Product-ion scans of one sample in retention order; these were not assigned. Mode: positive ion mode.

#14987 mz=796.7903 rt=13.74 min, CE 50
784.7275 100
517.7085 81

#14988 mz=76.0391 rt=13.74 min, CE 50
76.0391 100
44.7870 90

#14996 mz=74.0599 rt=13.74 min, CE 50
74.0601 7
46.0651 100

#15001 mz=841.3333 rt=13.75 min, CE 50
841.3352 73
768.4291 90
767.4361 100
751.4124 73
554.2690 74
553.3061 66
541.2267 64

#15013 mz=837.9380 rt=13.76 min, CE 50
574.9963 88
340.0956 80
187.1071 91
161.1271 100

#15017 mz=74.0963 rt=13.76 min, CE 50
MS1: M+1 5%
74.0964 100
46.0651 12

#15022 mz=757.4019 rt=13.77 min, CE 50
753.3406 100

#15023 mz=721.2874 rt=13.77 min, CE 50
436.3136 30
129.1020 49
120.0805 34
110.0714 100
86.0962 36
84.0808 85
83.0603 37

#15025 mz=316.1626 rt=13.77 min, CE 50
252.1926 67
213.1517 68
184.0756 100
147.1321 76
119.0108 69
118.9054 65

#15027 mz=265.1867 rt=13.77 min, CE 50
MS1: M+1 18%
258.7742 100
152.5793 82
84.3030 81
77.7630 74
70.0659 83
52.6470 80

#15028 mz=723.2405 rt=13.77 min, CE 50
701.5308 43
233.7371 46
200.0140 39
110.0714 100
76.9985 38

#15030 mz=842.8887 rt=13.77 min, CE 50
607.2831 11
129.1030 24
120.0813 19
110.0714 100

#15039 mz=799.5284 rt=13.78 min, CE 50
726.5849 97
688.8199 100

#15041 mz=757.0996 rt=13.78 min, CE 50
887.4585 92
756.6078 100

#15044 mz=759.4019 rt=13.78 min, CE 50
619.8320 100

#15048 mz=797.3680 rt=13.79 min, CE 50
781.3823 94
654.3615 90
566.1455 100

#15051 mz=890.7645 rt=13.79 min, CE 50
878.4791 41
866.5189 34
860.4957 28
812.4507 31
773.4271 30
772.9250 34
768.4435 46
767.4497 87
750.4360 39
742.4222 31
655.3596 45
654.3629 100
637.3318 39
553.3132 42
445.2092 32

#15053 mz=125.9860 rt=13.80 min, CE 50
108.0446 100
42.3183 48
40.1972 55

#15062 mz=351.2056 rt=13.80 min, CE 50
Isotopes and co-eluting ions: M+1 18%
278.7935 64
214.9453 77
157.1342 100
128.8808 73
127.0969 74

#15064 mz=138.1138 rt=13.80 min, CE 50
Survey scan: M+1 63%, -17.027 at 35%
121.0872 33
74.0785 100
56.0030 15

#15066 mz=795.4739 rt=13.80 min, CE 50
714.2606 90
220.9746 100
141.2892 91
100.0326 79
96.8009 94

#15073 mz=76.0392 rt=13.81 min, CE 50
76.0394 100
67.7268 52

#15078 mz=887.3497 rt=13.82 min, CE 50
765.6585 61
732.6413 64
584.9413 62
336.2653 62
110.0718 100

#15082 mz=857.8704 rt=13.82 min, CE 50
610.4708 88
496.3460 100
451.7243 95
447.6747 87

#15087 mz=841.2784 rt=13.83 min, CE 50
820.4832 43
795.4155 36
767.4471 100
654.3586 95
628.3287 28
617.0394 27
553.3099 35
467.1905 34
449.9823 27

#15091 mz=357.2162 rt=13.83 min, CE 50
210.8452 85
148.2205 86
135.1076 93
127.2826 100
100.4457 86
76.3865 87
71.7224 87

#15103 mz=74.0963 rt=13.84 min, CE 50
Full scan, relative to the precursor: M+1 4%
74.0964 100
46.0651 12

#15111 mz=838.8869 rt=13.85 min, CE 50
577.9149 95
236.8981 84
211.2273 80
174.9219 72
120.0807 91
110.0715 100

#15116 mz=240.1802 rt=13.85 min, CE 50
177.3347 90
157.9169 88
139.3026 87
134.4453 86
78.8466 100

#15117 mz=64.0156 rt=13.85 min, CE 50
59.4422 100

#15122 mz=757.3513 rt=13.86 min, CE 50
644.3433 95
554.9541 100

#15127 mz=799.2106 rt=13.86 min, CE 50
538.5936 100
412.1721 100

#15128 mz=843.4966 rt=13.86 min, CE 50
465.4442 100
465.3332 98

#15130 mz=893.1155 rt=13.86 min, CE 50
828.5091 83
773.4216 87
764.2631 91
553.3048 100
541.0627 89

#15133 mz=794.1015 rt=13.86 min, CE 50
608.5804 60
283.9314 51
139.8670 51
110.0711 100
103.0386 57
84.0801 64

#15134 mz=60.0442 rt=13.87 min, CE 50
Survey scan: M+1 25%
60.0443 100
46.4706 1
43.0178 37
42.0338 2

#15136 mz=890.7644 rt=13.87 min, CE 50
840.4275 28
831.4564 33
820.4894 32
814.4348 26
782.4135 33
769.4416 25
768.4480 34
767.4407 100
749.4395 32
655.3589 36
654.3629 63
651.9812 24
636.8434 23
635.3283 32
607.6668 27
554.2957 25
553.3112 43
466.2721 28
418.7227 22

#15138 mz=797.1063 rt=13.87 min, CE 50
793.2698 86
787.1315 86
767.4248 100
654.3619 93
553.3019 86
446.0313 79

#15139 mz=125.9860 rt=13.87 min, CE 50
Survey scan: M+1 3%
108.0436 53
84.9599 100
62.0709 41
51.8301 43

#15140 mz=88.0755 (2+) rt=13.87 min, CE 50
167.7887 8
88.0756 100
70.2913 8
70.0649 47
60.6290 8
56.3623 9
55.0266 9
54.9268 9
49.9943 8
45.9282 8
43.0541 8
43.0179 23

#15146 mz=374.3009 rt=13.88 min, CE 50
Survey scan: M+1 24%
228.4309 100
216.9916 71
190.0406 61
105.2866 62
94.6051 68
94.5835 63
94.1946 65
75.9682 66

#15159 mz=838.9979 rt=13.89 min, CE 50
566.1385 65
447.9919 62
324.1170 56
264.9334 55
181.0852 64
170.8107 72
129.1020 67
110.0711 100

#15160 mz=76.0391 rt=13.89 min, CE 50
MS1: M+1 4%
76.0750 64
76.0392 100

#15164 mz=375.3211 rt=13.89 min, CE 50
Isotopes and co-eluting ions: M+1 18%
241.5399 77
228.4205 100
222.0979 74
199.2404 80
191.2690 76
185.1129 64
102.4211 68
101.3216 68
85.6102 75
56.5308 78

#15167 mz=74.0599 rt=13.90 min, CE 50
74.0600 5
46.0651 100

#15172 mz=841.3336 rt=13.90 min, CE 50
828.4691 25
813.4210 26
773.9324 22
768.4440 21
767.4470 72
749.4395 31
728.9135 29
724.3932 27
654.3609 100
637.3160 38
607.3546 24
577.9796 26
555.2814 19
553.3120 27
538.2294 21
524.2426 22
467.1881 38
441.1892 21
425.2180 23
419.6624 20

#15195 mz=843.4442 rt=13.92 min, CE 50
4841.0244 100
2490.6980 87
1492.7745 74
1037.2688 85

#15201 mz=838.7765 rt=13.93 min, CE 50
483.4283 45
481.1705 50
142.9164 43
120.0807 55
110.0713 100

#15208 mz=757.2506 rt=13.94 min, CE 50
755.6083 100

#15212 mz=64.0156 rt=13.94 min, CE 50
64.0164 93
58.4950 97
52.8218 100

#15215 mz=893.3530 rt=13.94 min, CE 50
767.4395 100
618.4957 75

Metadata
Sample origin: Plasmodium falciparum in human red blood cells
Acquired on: Thermo Orbitrap Exploris 240
Sample: strain: PfD7-GFP; material: red blood cells; time: 12 h; health: infected; dose: 41 µM; chromatography: HILIC; Atlantis Premier BEH Z-HILIC (100 x 2.1mm, 1.7um)
Study: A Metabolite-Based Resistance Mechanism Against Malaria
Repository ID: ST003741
